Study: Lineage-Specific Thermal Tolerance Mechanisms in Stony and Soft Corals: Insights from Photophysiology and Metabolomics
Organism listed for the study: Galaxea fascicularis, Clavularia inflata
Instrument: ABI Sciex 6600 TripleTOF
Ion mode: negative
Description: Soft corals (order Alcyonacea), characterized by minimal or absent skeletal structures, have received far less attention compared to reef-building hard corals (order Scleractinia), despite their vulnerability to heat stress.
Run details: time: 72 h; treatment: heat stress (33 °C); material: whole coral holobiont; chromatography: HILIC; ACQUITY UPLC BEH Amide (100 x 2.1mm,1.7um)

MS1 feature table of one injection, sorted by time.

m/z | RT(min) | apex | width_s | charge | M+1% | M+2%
734.325 | 2.69 | 8.9e5 | 8 | - | - | -
169.052 | 2.69 | 8.8e5 | 47 | - | - | -
137.995 | 2.69 | 8.5e5 | 10 | - | - | -
78.366 | 2.69 | 6.0e5 | 3 | - | - | -
107.615 | 2.70 | 7.3e6 | 3 | 3 | 14 | -
613.243 | 2.70 | 5.1e6 | 5 | 1 | 29 | -
107.727 | 2.70 | 4.2e6 | 4 | - | - | -
577.244 | 2.70 | 3.3e6 | 6 | 1 | 46 | 52
228.028 | 2.70 | 3.2e6 | 11 | - | - | -
107.725 | 2.70 | 1.9e6 | 4 | - | - | -
132.900 | 2.70 | 1.8e6 | 7 | - | - | -
107.837 | 2.70 | 1.8e6 | 4 | - | - | -
651.206 | 2.70 | 1.7e6 | 3 | - | - | -
665.184 | 2.70 | 1.6e6 | 3 | - | - | -
963.488 | 2.70 | 1.5e6 | 7 | - | - | -
285.207 | 2.70 | 1.4e6 | 13 | - | - | -
319.167 | 2.70 | 1.3e6 | 7 | - | - | -
323.186 | 2.70 | 1.1e6 | 9 | - | - | -
212.033 | 2.70 | 1.1e6 | 7 | - | - | -
96.970 | 2.70 | 1.0e6 | 7 | - | - | -
989.489 | 2.70 | 9.8e5 | 6 | - | - | -
183.007 | 2.70 | 9.5e5 | 14 | - | - | -
175.051 | 2.70 | 8.9e5 | 6 | - | - | -
78.590 | 2.70 | 8.6e5 | 6 | - | - | -
161.011 | 2.70 | 7.7e5 | 9 | - | - | -
121.052 | 2.70 | 7.2e5 | 15 | - | - | -
350.206 | 2.70 | 7.2e5 | 9 | - | - | -
483.274 | 2.71 | 4.3e6 | 3 | - | - | -
96.922 | 2.71 | 2.7e6 | 3 | - | - | -
953.505 | 2.71 | 2.5e6 | 4 | 1 | 67 | -
220.048 | 2.71 | 1.7e6 | 5 | - | - | -
227.997 | 2.71 | 1.5e6 | 10 | - | - | -
71.463 | 2.71 | 1.4e6 | 3 | - | - | -
176.035 | 2.71 | 9.4e5 | 18 | - | - | -
657.140 | 2.71 | 9.3e5 | 10 | - | - | -
688.341 | 2.71 | 9.0e5 | 3 | - | - | -
704.307 | 2.71 | 8.8e5 | 5 | - | - | -
941.503 | 2.72 | 9.1e6 | 3 | 1 | 56 | -
439.138 | 2.72 | 4.0e6 | 5 | - | - | -
392.058 | 2.72 | 2.8e6 | 4 | - | - | -
830.584 | 2.72 | 1.7e6 | 14 | - | - | -
683.306 | 2.72 | 1.4e6 | 5 | - | - | -
441.135 | 2.72 | 1.3e6 | 5 | - | - | -
182.930 | 2.72 | 1.2e6 | 6 | - | - | -
215.015 | 2.72 | 1.2e6 | 21 | - | - | -
451.180 | 2.72 | 1.0e6 | 12 | - | - | -
616.223 | 2.72 | 9.6e5 | 5 | - | - | -
184.927 | 2.72 | 9.3e5 | 3 | - | - | -
1007.514 | 2.73 | 3.3e6 | 11 | - | - | -
108.902 | 2.73 | 2.6e6 | 11 | - | - | -
497.326 | 2.73 | 2.6e6 | 3 | 1 | 41 | -
168.914 | 2.73 | 2.3e6 | 15 | - | - | -
110.899 | 2.73 | 1.3e6 | 14 | - | - | -
137.892 | 2.73 | 1.1e6 | 8 | - | - | -
202.828 | 2.73 | 9.7e5 | 8 | - | - | -
832.584 | 2.73 | 8.2e5 | 4 | - | - | -
126.987 | 2.73 | 7.6e5 | 15 | - | - | -
718.157 | 2.73 | 6.7e5 | 3 | - | - | -
262.784 | 2.73 | 6.1e5 | 9 | - | - | -
337.166 | 2.73 | 5.5e5 | 3 | - | - | -
537.453 | 2.73 | 4.9e5 | 3 | - | - | -
155.911 | 2.74 | 8.8e6 | 15 | - | - | -
157.908 | 2.74 | 7.7e6 | 15 | - | - | -
405.278 | 2.74 | 6.6e6 | 5 | 1 | 31 | -
148.864 | 2.74 | 5.5e6 | 18 | - | - | -
923.549 | 2.74 | 4.8e6 | 4 | 1 | 51 | -
925.565 | 2.74 | 4.6e6 | 3 | 1 | 51 | 53
96.922 | 2.74 | 4.0e6 | 13 | - | - | -
921.534 | 2.74 | 3.7e6 | 4 | 1 | 48 | -
195.811 | 2.74 | 3.2e6 | 6 | - | - | -
919.520 | 2.74 | 2.7e6 | 3 | 1 | 59 | -
403.262 | 2.74 | 2.7e6 | 8 | - | - | -
582.378 | 2.74 | 2.1e6 | 12 | - | - | -
159.906 | 2.74 | 2.1e6 | 12 | - | - | -
545.253 | 2.74 | 1.7e6 | 3 | - | - | -
329.234 | 2.74 | 1.7e6 | 10 | - | - | -
483.309 | 2.74 | 1.5e6 | 3 | - | - | -
377.246 | 2.74 | 1.4e6 | 7 | - | - | -
150.861 | 2.74 | 1.2e6 | 16 | - | - | -
204.825 | 2.74 | 1.1e6 | 9 | - | - | -
391.262 | 2.74 | 1.1e6 | 3 | - | - | -
805.461 | 2.74 | 8.7e5 | 4 | - | - | -
547.269 | 2.74 | 8.5e5 | 3 | - | - | -
659.306 | 2.74 | 6.7e5 | 4 | - | - | -
181.052 | 2.74 | 5.5e5 | 3 | - | - | -
170.024 | 2.75 | 2.6e6 | 4 | - | - | -
184.935 | 2.75 | 1.1e6 | 16 | - | - | -
135.045 | 2.75 | 1.1e6 | 4 | - | - | -
172.021 | 2.75 | 9.5e5 | 5 | - | - | -
527.254 | 2.77 | 8.9e6 | 5 | 1 | 27 | -
246.021 | 2.77 | 5.9e6 | 9 | - | - | -
1023.511 | 2.77 | 3.2e6 | 6 | 1 | 62 | -
248.018 | 2.77 | 2.7e6 | 6 | - | - | -
153.869 | 2.77 | 1.1e6 | 21 | - | - | -
660.461 | 2.77 | 9.8e5 | 4 | - | - | -
899.546 | 2.77 | 8.3e5 | 3 | - | - | -
493.273 | 2.77 | 7.3e5 | 3 | - | - | -
1025.522 | 2.78 | 4.3e6 | 6 | 1 | 60 | 50
505.300 | 2.78 | 4.0e6 | 3 | 1 | 33 | -
469.294 | 2.78 | 2.8e6 | 3 | - | - | -
583.317 | 2.78 | 2.3e6 | 3 | - | - | -
981.497 | 2.78 | 1.7e6 | 11 | - | - | -
373.275 | 2.78 | 8.8e5 | 3 | - | - | -
130.883 | 2.78 | 5.7e5 | 3 | - | - | -
703.153 | 2.79 | 1.6e6 | 4 | 1 | 53 | 58
517.258 | 2.79 | 8.4e5 | 4 | - | - | -
220.911 | 2.79 | 6.9e5 | 16 | - | - | -
1009.526 | 2.80 | 4.4e6 | 13 | 1 | 55 | 47
999.507 | 2.80 | 2.5e6 | 5 | 1 | 60 | 65
997.491 | 2.80 | 1.7e6 | 4 | 1 | 62 | -
327.218 | 2.80 | 1.7e6 | 16 | - | - | -
423.185 | 2.80 | 1.3e6 | 3 | - | - | -
90.986 | 2.80 | 7.5e5 | 5 | - | - | -
200.932 | 2.80 | 5.4e5 | 5 | - | - | -
593.256 | 2.81 | 2.7e6 | 3 | - | - | -
111.020 | 2.81 | 2.6e6 | 134 | - | - | -
1008.517 | 2.81 | 2.0e6 | 12 | - | - | -
305.151 | 2.81 | 1.1e6 | 3 | - | - | -
327.233 | 2.81 | 6.8e5 | 3 | - | - | -
106.041 | 2.82 | 6.7e6 | 3 | - | - | -
649.207 | 2.82 | 6.3e6 | 3 | 1 | 37 | 97
665.185 | 2.82 | 2.1e6 | 3 | - | - | -
653.205 | 2.82 | 1.9e6 | 3 | - | - | -
667.182 | 2.82 | 1.8e6 | 3 | - | - | -
110.025 | 2.82 | 1.4e6 | 10 | - | - | -
200.057 | 2.82 | 1.3e6 | 12 | - | - | -
138.823 | 2.82 | 1.2e6 | 3 | - | - | -
257.078 | 2.82 | 1.2e6 | 3 | - | - | -
642.391 | 2.82 | 8.6e5 | 5 | - | - | -
218.914 | 2.82 | 7.8e5 | 13 | - | - | -
647.526 | 2.82 | 6.5e5 | 9 | - | - | -
1016.682 | 2.82 | 5.9e5 | 7 | - | - | -
1053.349 | 2.82 | 5.4e5 | 5 | - | - | -
1015.349 | 2.82 | 5.2e5 | 5 | - | - | -
136.999 | 2.82 | 4.9e5 | 5 | - | - | -
373.054 | 2.82 | 4.8e5 | 5 | - | - | -
575.254 | 2.83 | 2.2e6 | 3 | - | - | -
312.073 | 2.83 | 1.4e6 | 3 | - | - | -
731.177 | 2.83 | 1.0e6 | 3 | - | - | -
577.268 | 2.83 | 1.0e6 | 3 | - | - | -
945.514 | 2.83 | 8.7e5 | 6 | - | - | -
1053.010 | 2.83 | 6.5e5 | 8 | 1 | 78 | -
156.931 | 2.83 | 5.8e5 | 16 | - | - | -
112.040 | 2.83 | 4.7e5 | 6 | - | - | -
553.269 | 2.84 | 4.4e6 | 3 | 1 | 30 | -
983.513 | 2.84 | 2.6e6 | 13 | - | - | -
182.938 | 2.84 | 2.5e6 | 16 | - | - | -
985.521 | 2.84 | 1.6e6 | 13 | - | - | -
265.145 | 2.84 | 1.2e6 | 3 | - | - | -
1050.019 | 2.84 | 6.5e5 | 6 | - | - | -
590.383 | 2.84 | 5.7e5 | 4 | - | - | -
123.020 | 2.84 | 5.5e5 | 7 | - | - | -
980.013 | 2.84 | 5.2e5 | 7 | - | - | -
148.052 | 2.84 | 5.1e5 | 7 | - | - | -
836.508 | 2.84 | 5.0e5 | 10 | - | - | -
535.249 | 2.84 | 5.0e5 | 3 | - | - | -
160.052 | 2.84 | 4.9e5 | 14 | - | - | -
541.269 | 2.85 | 1.6e6 | 3 | - | - | -
309.135 | 2.85 | 7.8e5 | 3 | - | - | -
620.430 | 2.85 | 6.9e5 | 3 | - | - | -
98.036 | 2.85 | 6.1e5 | 8 | - | - | -
987.533 | 2.85 | 5.5e5 | 7 | - | - | -
716.177 | 2.86 | 5.5e6 | 5 | 1 | 53 | 67
774.182 | 2.86 | 6.5e5 | 3 | - | - | -
670.423 | 2.86 | 5.2e5 | 4 | - | - | -
124.040 | 2.86 | 5.0e5 | 6 | - | - | -
167.837 | 2.86 | 4.8e5 | 14 | - | - | -
85.008 | 2.86 | 4.6e5 | 10 | - | - | -
325.202 | 2.88 | 1.3e6 | 19 | - | - | -
200.986 | 2.88 | 6.5e5 | 6 | - | - | -
688.146 | 2.88 | 6.4e5 | 4 | - | - | -
425.291 | 2.88 | 5.7e5 | 4 | - | - | -
331.480 | 2.88 | 5.2e5 | 17 | - | - | -
97.030 | 2.89 | 7.6e6 | 5 | - | - | -
159.030 | 2.89 | 5.9e6 | 5 | 1 | 7 | 6
838.007 | 2.89 | 1.4e6 | 7 | - | - | -
409.311 | 2.89 | 1.2e6 | 4 | - | - | -
369.228 | 2.89 | 8.2e5 | 15 | - | - | -
192.977 | 2.89 | 7.2e5 | 3 | - | - | -
515.993 | 2.89 | 6.8e5 | 17 | - | - | -
696.665 | 2.89 | 6.7e5 | 21 | - | - | -
150.887 | 2.89 | 6.1e5 | 7 | - | - | -
1105.019 | 2.89 | 6.0e5 | 5 | - | - | -
123.949 | 2.89 | 5.1e5 | 23 | - | - | -
748.334 | 2.89 | 4.9e5 | 5 | - | - | -
736.374 | 2.89 | 4.8e5 | 5 | - | - | -
133.016 | 2.89 | 4.7e5 | 9 | - | - | -
117.029 | 2.89 | 4.6e5 | 7 | - | - | -
171.008 | 2.90 | 4.9e6 | 4 | - | - | -
453.334 | 2.90 | 4.3e6 | 3 | - | - | -
136.028 | 2.90 | 2.6e6 | 4 | - | - | -
173.005 | 2.90 | 1.8e6 | 4 | - | - | -
682.216 | 2.90 | 1.6e6 | 4 | 1 | 46 | -
583.363 | 2.90 | 1.2e6 | 3 | - | - | -
943.017 | 2.90 | 1.1e6 | 3 | - | - | -
73.131 | 2.90 | 9.3e5 | 3 | - | - | -
228.954 | 2.90 | 8.0e5 | 4 | - | - | -
450.196 | 2.90 | 6.9e5 | 9 | - | - | -
695.336 | 2.90 | 6.6e5 | 17 | - | - | -
130.896 | 2.90 | 6.5e5 | 13 | - | - | -
288.910 | 2.90 | 6.1e5 | 3 | - | - | -
286.913 | 2.90 | 5.8e5 | 3 | - | - | -
230.951 | 2.90 | 5.8e5 | 3 | - | - | -
152.884 | 2.90 | 5.6e5 | 7 | - | - | -
103.030 | 2.90 | 4.9e5 | 7 | - | - | -
89.015 | 2.91 | 3.9e6 | 24 | - | - | -
525.238 | 2.91 | 1.2e6 | 3 | - | - | -
1052.016 | 2.91 | 1.0e6 | 7 | - | - | -
219.081 | 2.91 | 8.9e5 | 5 | - | - | -
1016.013 | 2.91 | 6.2e5 | 15 | - | - | -
170.011 | 2.91 | 5.3e5 | 17 | - | - | -
106.923 | 2.91 | 4.6e5 | 16 | - | - | -
128.886 | 2.92 | 6.2e5 | 16 | - | - | -
135.884 | 2.92 | 5.1e5 | 15 | - | - | -
724.312 | 2.93 | 7.6e5 | 11 | - | - | -
732.173 | 2.93 | 5.1e5 | 3 | - | - | -
945.755 | 2.94 | 5.2e5 | 7 | 1 | 62 | -
1051.016 | 2.94 | 5.0e5 | 9 | - | - | -
321.171 | 2.94 | 4.6e5 | 7 | - | - | -
130.884 | 2.95 | 8.0e5 | 4 | - | - | -
980.015 | 2.95 | 6.2e5 | 13 | - | - | -
1079.019 | 2.95 | 5.1e5 | 5 | 2 | 128 | -
112.999 | 2.96 | 4.5e6 | 11 | - | - | -
72.943 | 2.96 | 2.9e6 | 24 | - | - | -
89.970 | 2.96 | 1.3e6 | 24 | - | - | -
720.301 | 2.96 | 1.0e6 | 12 | - | - | -
329.483 | 2.96 | 8.7e5 | 15 | - | - | -
982.011 | 2.96 | 5.8e5 | 17 | - | - | -
178.927 | 2.96 | 5.8e5 | 16 | - | - | -
974.475 | 2.96 | 5.6e5 | 6 | - | - | -
978.682 | 2.96 | 5.2e5 | 17 | - | - | -
1106.020 | 2.96 | 4.8e5 | 13 | - | - | -
173.009 | 2.97 | 2.7e6 | 7 | - | - | -
722.319 | 2.97 | 1.6e6 | 11 | - | - | -
315.139 | 2.97 | 1.2e6 | 3 | - | - | -
281.151 | 2.97 | 7.6e5 | 3 | - | - | -
125.946 | 2.97 | 6.0e5 | 21 | - | - | -
975.473 | 2.97 | 5.6e5 | 3 | - | - | -
982.677 | 2.97 | 5.2e5 | 13 | - | - | -
942.518 | 2.97 | 5.1e5 | 4 | - | - | -
140.976 | 2.99 | 3.3e6 | 24 | - | - | -
389.210 | 2.99 | 2.1e6 | 4 | - | - | -
309.207 | 2.99 | 1.1e6 | 4 | - | - | -
944.012 | 2.99 | 1.1e6 | 5 | 1 | 94 | -
115.004 | 2.99 | 9.5e5 | 7 | - | - | -
500.322 | 2.99 | 8.4e5 | 12 | - | - | -
499.657 | 2.99 | 8.4e5 | 23 | - | - | -
979.348 | 2.99 | 8.1e5 | 17 | - | - | -
411.179 | 2.99 | 7.5e5 | 4 | - | - | -
837.507 | 2.99 | 7.2e5 | 18 | - | - | -
391.207 | 2.99 | 5.8e5 | 3 | - | - | -
1052.684 | 2.99 | 5.7e5 | 9 | - | - | -
659.157 | 3.00 | 5.1e6 | 3 | 1 | 49 | 52
144.970 | 3.00 | 1.2e6 | 24 | - | - | -
328.484 | 3.00 | 8.3e5 | 20 | - | - | -
838.506 | 3.00 | 8.1e5 | 9 | - | - | -
497.660 | 3.00 | 7.4e5 | 7 | - | - | -
784.337 | 3.00 | 6.7e5 | 11 | - | - | -
70.946 | 3.01 | 3.8e6 | 23 | - | - | -
142.973 | 3.01 | 3.3e6 | 24 | - | - | -
195.976 | 3.01 | 2.8e6 | 23 | - | - | -
840.004 | 3.01 | 8.6e5 | 11 | - | - | -
409.987 | 3.01 | 6.3e5 | 6 | - | - | -
354.986 | 3.01 | 6.2e5 | 23 | - | - | -
146.036 | 3.01 | 5.1e5 | 9 | - | - | -
1053.349 | 3.01 | 4.9e5 | 9 | - | - | -
303.233 | 3.02 | 5.5e6 | 3 | - | - | -
803.451 | 3.02 | 5.1e6 | 3 | 1 | 51 | -
405.278 | 3.02 | 3.5e6 | 3 | 1 | 24 | -
805.463 | 3.02 | 3.4e6 | 3 | - | - | -
829.466 | 3.02 | 2.7e6 | 3 | 1 | 40 | -
545.253 | 3.02 | 2.7e6 | 3 | - | - | -
582.379 | 3.02 | 2.6e6 | 3 | - | - | -
403.262 | 3.02 | 2.3e6 | 3 | - | - | -
441.169 | 3.02 | 2.3e6 | 3 | - | - | -
206.082 | 3.02 | 1.9e6 | 3 | - | - | -
657.140 | 3.02 | 1.8e6 | 5 | 1 | 55 | -
182.049 | 3.02 | 1.7e6 | 5 | - | - | -
831.481 | 3.02 | 1.7e6 | 3 | - | - | -
610.410 | 3.02 | 1.6e6 | 3 | - | - | -
335.223 | 3.02 | 1.6e6 | 3 | - | - | -
604.293 | 3.02 | 1.5e6 | 4 | - | - | -
323.187 | 3.02 | 1.1e6 | 9 | - | - | -
283.243 | 3.02 | 1.0e6 | 3 | - | - | -
606.290 | 3.02 | 6.0e5 | 3 | - | - | -
981.346 | 3.02 | 5.8e5 | 20 | - | - | -
1051.352 | 3.02 | 5.5e5 | 17 | - | - | -
613.151 | 3.02 | 5.2e5 | 3 | - | - | -
175.051 | 3.02 | 5.1e5 | 38 | - | - | -
1077.520 | 3.02 | 4.8e5 | 15 | - | - | -
693.336 | 3.02 | 4.7e5 | 15 | - | - | -
217.030 | 3.03 | 6.6e6 | 25 | 1 | 9 | -
620.380 | 3.03 | 3.8e6 | 3 | 1 | 42 | -
302.066 | 3.03 | 3.7e6 | 8 | - | - | -
603.366 | 3.03 | 2.3e6 | 3 | 1 | 40 | -
654.295 | 3.03 | 2.1e6 | 5 | 1 | 49 | 84
287.054 | 3.03 | 1.8e6 | 5 | - | - | -
706.237 | 3.03 | 1.7e6 | 4 | 1 | 38 | 101
692.257 | 3.03 | 1.6e6 | 3 | 1 | 41 | 42
690.259 | 3.03 | 1.6e6 | 3 | - | - | -
493.238 | 3.03 | 1.4e6 | 3 | - | - | -
632.313 | 3.03 | 1.3e6 | 3 | - | - | -
304.063 | 3.03 | 1.2e6 | 8 | - | - | -
656.247 | 3.03 | 1.1e6 | 4 | - | - | -
973.472 | 3.03 | 1.0e6 | 9 | - | - | -
634.311 | 3.03 | 9.9e5 | 3 | - | - | -
465.299 | 3.03 | 9.8e5 | 4 | - | - | -
658.242 | 3.03 | 8.9e5 | 3 | - | - | -
305.047 | 3.03 | 8.6e5 | 3 | - | - | -
640.266 | 3.03 | 8.4e5 | 3 | - | - | -
710.232 | 3.03 | 7.2e5 | 5 | - | - | -
195.042 | 3.03 | 6.1e5 | 11 | - | - | -
337.166 | 3.03 | 5.6e5 | 3 | - | - | -
1105.519 | 3.03 | 5.4e5 | 6 | - | - | -
193.979 | 3.04 | 2.2e6 | 23 | - | - | -
87.973 | 3.04 | 1.9e6 | 24 | - | - | -
148.040 | 3.04 | 1.5e6 | 9 | - | - | -
166.051 | 3.04 | 1.4e6 | 9 | - | - | -
695.304 | 3.04 | 1.0e6 | 4 | - | - | -
1033.494 | 3.04 | 9.9e5 | 4 | - | - | -
217.036 | 3.04 | 9.2e5 | 3 | - | - | -
462.990 | 3.04 | 7.5e5 | 13 | - | - | -
109.030 | 3.04 | 6.9e5 | 9 | - | - | -
111.045 | 3.04 | 5.9e5 | 11 | - | - | -
837.341 | 3.04 | 5.8e5 | 16 | - | - | -
74.940 | 3.04 | 5.8e5 | 21 | - | - | -
836.675 | 3.04 | 5.6e5 | 21 | - | - | -
464.987 | 3.04 | 5.4e5 | 19 | - | - | -
301.983 | 3.04 | 5.2e5 | 21 | - | - | -
197.973 | 3.05 | 1.7e6 | 23 | - | - | -
415.282 | 3.05 | 1.4e6 | 3 | - | - | -
552.368 | 3.05 | 1.0e6 | 3 | - | - | -
502.375 | 3.05 | 8.4e5 | 4 | - | - | -
356.983 | 3.05 | 7.5e5 | 11 | - | - | -
785.004 | 3.05 | 6.8e5 | 17 | - | - | -
139.040 | 3.06 | 1.4e6 | 9 | - | - | -
839.003 | 3.06 | 1.0e6 | 16 | - | - | -
355.984 | 3.06 | 7.6e5 | 22 | - | - | -
251.079 | 3.07 | 4.3e6 | 5 | - | - | -
520.328 | 3.07 | 9.7e5 | 3 | - | - | -
946.010 | 3.07 | 9.1e5 | 5 | 2 | 71 | -
570.321 | 3.07 | 8.8e5 | 4 | - | - | -
980.679 | 3.07 | 7.6e5 | 13 | - | - | -
330.482 | 3.07 | 6.6e5 | 22 | - | - | -
180.030 | 3.08 | 1.5e6 | 9 | - | - | -
836.510 | 3.08 | 9.1e5 | 5 | - | - | -
551.244 | 3.10 | 7.7e6 | 6 | 1 | 29 | 7
178.018 | 3.10 | 2.0e6 | 3 | - | - | -
522.274 | 3.10 | 1.2e6 | 4 | - | - | -
132.955 | 3.10 | 1.1e6 | 3 | - | - | -
136.040 | 3.10 | 9.9e5 | 7 | - | - | -
695.999 | 3.10 | 8.4e5 | 11 | - | - | -
694.002 | 3.10 | 7.8e5 | 16 | - | - | -
498.991 | 3.10 | 7.6e5 | 17 | - | - | -
86.001 | 3.10 | 6.7e5 | 24 | - | - | -
112.999 | 3.11 | 8.1e6 | 10 | - | - | -
88.004 | 3.11 | 4.0e6 | 12 | - | - | -
132.868 | 3.11 | 2.8e6 | 15 | - | - | -
128.010 | 3.11 | 2.5e6 | 11 | - | - | -
558.238 | 3.11 | 2.4e6 | 4 | 1 | 35 | 82
134.865 | 3.11 | 2.2e6 | 13 | - | - | -
255.233 | 3.11 | 1.7e6 | 37 | - | - | -
574.216 | 3.11 | 1.2e6 | 4 | - | - | -
522.260 | 3.11 | 1.0e6 | 3 | - | - | -
483.310 | 3.11 | 9.1e5 | 11 | - | - | -
429.286 | 3.11 | 7.5e5 | 3 | - | - | -
576.212 | 3.11 | 7.3e5 | 4 | - | - | -
99.926 | 3.11 | 6.2e5 | 5 | - | - | -
409.987 | 3.11 | 4.6e5 | 3 | - | - | -
524.336 | 3.12 | 8.7e6 | 3 | 1 | 32 | 35
101.024 | 3.12 | 6.6e6 | 3 | - | - | -
94.925 | 3.12 | 6.1e6 | 3 | - | - | -
602.302 | 3.12 | 2.9e6 | 3 | 1 | 40 | 44
127.015 | 3.12 | 1.7e6 | 40 | - | - | -
136.863 | 3.12 | 9.2e5 | 11 | - | - | -
881.518 | 3.12 | 6.8e5 | 3 | - | - | -
160.842 | 3.12 | 6.6e5 | 17 | - | - | -
462.299 | 3.12 | 6.4e5 | 3 | - | - | -
116.035 | 3.12 | 5.9e5 | 17 | - | - | -
162.839 | 3.12 | 5.1e5 | 15 | - | - | -
180.016 | 3.13 | 5.7e6 | 3 | - | - | -
552.310 | 3.13 | 4.0e6 | 3 | 1 | 39 | -
90.010 | 3.13 | 3.6e6 | 4 | - | - | -
179.032 | 3.13 | 1.6e6 | 2 | - | - | -
167.021 | 3.13 | 1.5e6 | 3 | - | - | -
190.036 | 3.13 | 1.5e6 | 3 | - | - | -
198.954 | 3.13 | 9.4e5 | 18 | - | - | -
578.304 | 3.13 | 9.0e5 | 3 | - | - | -
172.026 | 3.13 | 8.2e5 | 3 | - | - | -
144.057 | 3.13 | 7.5e5 | 52 | - | - | -
161.036 | 3.13 | 7.4e5 | 23 | - | - | -
117.046 | 3.13 | 6.9e5 | 6 | - | - | -
162.041 | 3.13 | 6.8e5 | 3 | - | - | -
397.260 | 3.13 | 5.4e5 | 5 | - | - | -
134.884 | 3.14 | 7.7e6 | 5 | 1 | 6 | 7
234.968 | 3.14 | 6.1e6 | 3 | - | - | -
256.767 | 3.14 | 1.7e6 | 3 | - | - | -
275.936 | 3.14 | 1.6e6 | 3 | - | - | -
528.310 | 3.14 | 1.4e6 | 3 | - | - | -
132.900 | 3.14 | 1.1e6 | 13 | - | - | -
